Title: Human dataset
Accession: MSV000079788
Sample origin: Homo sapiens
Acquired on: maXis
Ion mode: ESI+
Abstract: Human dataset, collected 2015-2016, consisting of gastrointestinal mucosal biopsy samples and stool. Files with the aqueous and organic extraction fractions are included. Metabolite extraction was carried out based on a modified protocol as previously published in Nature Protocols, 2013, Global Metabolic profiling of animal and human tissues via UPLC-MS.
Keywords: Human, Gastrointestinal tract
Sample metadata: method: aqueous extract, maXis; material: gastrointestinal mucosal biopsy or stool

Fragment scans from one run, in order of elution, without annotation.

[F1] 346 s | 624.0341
477.989 5
540.005 10
558.015 3
622.030 100

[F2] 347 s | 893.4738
120.081 21
129.102 17
136.075 27
199.179 39
213.158 17
227.174 100
326.243 48
327.248 18
425.309 30
489.303 18

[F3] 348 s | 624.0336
477.989 5
540.006 12
558.015 4
622.029 100

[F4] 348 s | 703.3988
110.072 45
120.080 61
129.102 87
136.075 39
159.092 34
173.128 75
201.122 56
215.141 39
245.186 35
272.161 100

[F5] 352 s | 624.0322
455.986 3
475.992 3
477.989 4
540.005 12
558.015 4
622.029 100

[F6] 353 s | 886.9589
110.070 36
120.081 68
129.102 100
136.076 59
159.093 45
185.094 32
199.179 56
226.155 43
227.177 59
326.244 48

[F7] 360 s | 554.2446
110.070 13
120.079 16
129.102 10
164.115 10
217.077 10
227.102 9
261.048 10
281.063 8
536.231 22
554.243 100

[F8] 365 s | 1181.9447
120.081 58
136.075 40
199.177 29
215.101 28
226.154 31
227.174 100
302.098 27
326.240 85
327.248 26
492.221 25

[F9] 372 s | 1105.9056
136.079 31
199.181 29
227.177 100
228.181 19
284.126 19
312.233 19
326.246 73
376.235 19
425.316 55
928.468 24

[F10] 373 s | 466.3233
158.083 15
199.151 16
209.135 25
213.167 23
227.146 31
319.246 39
337.257 80
338.259 17
412.291 100
413.294 22

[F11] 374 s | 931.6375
337.257 20
412.291 100
413.294 27
414.295 5
430.301 72
431.304 17
448.311 26
449.314 9
466.322 34
467.325 9

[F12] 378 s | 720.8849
110.071 44
120.081 46
129.102 100
136.075 25
141.102 49
169.096 38
201.086 23
209.100 35
249.123 24
270.143 22

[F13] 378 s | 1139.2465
120.082 23
129.101 30
199.181 45
226.154 21
227.177 100
326.243 72
327.244 28
343.233 36
489.305 39
588.370 24

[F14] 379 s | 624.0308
393.969 3
477.988 5
540.006 13
558.016 4
622.030 100

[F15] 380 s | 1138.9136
120.081 53
129.102 80
136.075 44
159.090 43
199.182 100
227.176 98
229.100 42
326.243 82
425.309 51
588.383 40

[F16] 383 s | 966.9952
120.079 40
129.100 65
136.074 33
199.140 19
199.178 43
227.172 100
326.239 93
327.241 23
425.307 39
588.365 26

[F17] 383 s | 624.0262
393.965 4
477.982 5
539.999 12
558.009 4
622.022 100

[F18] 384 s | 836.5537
110.070 33
120.079 68
129.100 100
136.074 51
159.089 45
166.060 28
213.083 28
226.153 28
237.131 45
471.322 24

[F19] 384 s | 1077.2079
129.100 73
136.074 34
159.087 44
166.058 23
237.130 100
244.160 28
350.213 37
415.219 30
464.725 51
928.444 27

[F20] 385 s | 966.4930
120.079 50
129.101 61
136.075 63
187.104 22
199.177 32
227.172 80
244.091 23
326.239 100
397.313 23
588.367 28

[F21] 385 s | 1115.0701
120.079 58
129.100 100
213.083 23
234.105 26
237.131 27
257.195 19
350.215 20
487.279 19
578.304 24
860.445 17

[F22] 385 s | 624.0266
393.965 3
477.983 4
539.999 11
558.008 3
622.023 100

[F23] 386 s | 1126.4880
120.080 68
129.101 100
136.073 40
171.108 28
229.102 26
230.143 39
234.104 29
244.125 26
298.168 27
542.229 25

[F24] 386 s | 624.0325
393.970 3
477.988 5
540.006 13
558.015 4
622.030 100

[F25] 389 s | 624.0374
393.972 4
475.996 3
477.992 5
540.010 13
558.021 4
622.034 100

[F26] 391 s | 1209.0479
110.073 36
120.083 100
129.104 98
132.103 28
136.078 80
167.083 27
189.126 49
201.128 27
226.121 30
284.128 64

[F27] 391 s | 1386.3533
120.083 100
129.104 70
136.077 63
189.126 48
284.130 71
684.623 27
685.123 30
730.903 27
912.825 28
974.539 34

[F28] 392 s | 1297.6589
110.074 64
120.084 99
129.105 100
169.102 42
216.100 47
237.140 49
284.130 66
299.146 52
655.852 39
730.905 40

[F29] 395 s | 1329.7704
110.069 42
120.078 100
129.099 57
132.100 31
136.072 95
171.108 30
189.119 46
226.147 29
284.117 92
397.198 31

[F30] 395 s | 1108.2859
110.070 21
120.078 100
129.100 58
136.073 54
169.092 19
173.124 20
186.067 20
213.082 19
284.118 43
656.834 27

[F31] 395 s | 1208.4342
110.069 30
120.078 100
129.099 76
136.072 58
189.118 30
226.109 26
266.155 26
284.116 53
632.060 23
684.842 31

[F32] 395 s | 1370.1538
120.078 95
129.099 63
136.073 76
189.120 34
219.104 23
226.116 23
284.117 100
684.853 34
685.094 23
974.167 23

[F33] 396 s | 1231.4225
110.070 32
120.079 100
129.100 100
132.101 22
136.073 62
189.121 28
219.109 22
284.119 59
656.585 20
684.854 23

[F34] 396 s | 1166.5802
110.070 45
120.079 100
129.100 91
136.074 69
143.119 38
191.115 49
226.115 32
284.122 55
684.854 38
685.107 38

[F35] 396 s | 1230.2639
110.070 44
120.080 100
129.101 100
136.073 92
189.121 43
219.110 26
226.151 31
284.120 77
656.581 34
684.600 27

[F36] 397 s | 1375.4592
110.070 44
120.079 87
129.102 87
136.074 100
143.117 48
189.121 54
226.115 43
284.120 99
649.584 49
684.847 46

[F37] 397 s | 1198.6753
110.070 52
120.080 100
129.100 98
136.073 69
200.098 31
219.112 31
226.115 32
284.119 90
656.325 34
656.579 31

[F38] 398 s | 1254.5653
110.071 30
120.080 70
129.101 100
136.075 60
189.123 26
200.100 25
217.136 24
226.114 25
284.121 42
656.586 27

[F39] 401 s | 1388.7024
110.073 41
120.082 100
129.104 79
132.103 34
136.078 84
189.127 67
200.105 37
219.116 33
284.129 92
767.683 33

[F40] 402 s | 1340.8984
120.082 100
129.105 77
132.103 39
136.078 58
189.127 43
200.105 37
226.124 37
249.163 30
284.129 58
684.880 36

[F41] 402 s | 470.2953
142.004 11
195.082 12
205.875 13
213.102 12
268.261 13
287.147 14
326.956 11
348.785 11
454.299 11
470.294 100

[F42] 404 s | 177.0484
121.025 33
122.031 4
149.018 100
150.022 13

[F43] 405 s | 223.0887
121.025 13
149.019 100
150.022 12

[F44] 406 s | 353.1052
121.001 17
130.006 18
139.014 26
149.019 32
167.992 25
176.997 37
186.002 57
195.008 100
204.013 55
223.039 18

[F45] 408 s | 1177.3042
110.073 55
120.082 100
129.104 94
136.078 94
143.119 34
183.115 40
266.161 42
284.128 65
464.288 33
656.593 50

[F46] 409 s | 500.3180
126.026 29
135.119 19
147.121 19
203.149 17
211.152 20
215.186 32
321.265 30
339.278 45
464.294 100
465.299 35

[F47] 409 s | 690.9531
110.074 100
120.084 65
129.106 76
136.080 81
159.094 52
166.065 34
186.129 35
213.093 30
237.140 43
447.239 31

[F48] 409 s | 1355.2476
110.074 42
120.085 100
129.107 53
136.079 88
143.122 36
189.127 35
191.123 28
200.107 44
284.133 70
397.221 29

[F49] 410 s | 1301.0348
110.074 27
120.085 100
129.107 81
136.079 68
185.099 29
189.128 40
266.169 26
284.131 71
656.604 36
684.880 36

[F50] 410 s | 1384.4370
110.074 57
120.084 100
129.106 68
136.081 72
189.129 56
200.111 32
219.119 38
226.160 32
284.132 60
730.921 35

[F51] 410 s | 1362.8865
110.074 37
120.083 100
129.103 66
136.077 68
189.124 39
191.121 31
226.159 25
284.127 77
324.135 29
730.902 27

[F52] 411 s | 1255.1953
110.071 39
120.083 80
129.104 100
132.103 41
136.078 98
173.133 45
191.120 41
284.127 82
656.595 51
685.124 45

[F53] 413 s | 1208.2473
110.071 51
120.081 100
129.102 85
136.076 73
189.121 38
191.119 31
219.112 36
284.125 39
631.573 34
656.587 34

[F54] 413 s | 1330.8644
110.071 36
120.081 100
121.085 33
129.102 88
132.100 36
136.076 97
189.122 34
284.122 79
684.869 34
875.458 38

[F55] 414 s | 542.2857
129.109 6
149.022 8
162.111 100
278.156 6
339.176 17
340.174 8
381.181 8
385.038 6
483.215 13
484.224 6

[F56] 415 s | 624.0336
393.970 3
455.985 3
475.991 4
477.989 6
540.005 12
558.015 4
622.030 100

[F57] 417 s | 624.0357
475.992 3
477.988 4
540.006 13
558.015 3
622.029 100

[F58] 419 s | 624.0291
475.989 4
477.985 5
540.001 13
558.013 5
622.026 100

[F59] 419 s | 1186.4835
120.080 45
133.060 19
136.074 29
229.079 31
244.091 100
246.107 29
357.136 60
357.173 37
470.220 27
510.199 17

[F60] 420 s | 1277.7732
120.079 61
136.075 33
229.079 29
244.091 100
246.105 41
284.124 27
357.137 81
357.172 40
470.219 34
488.205 23
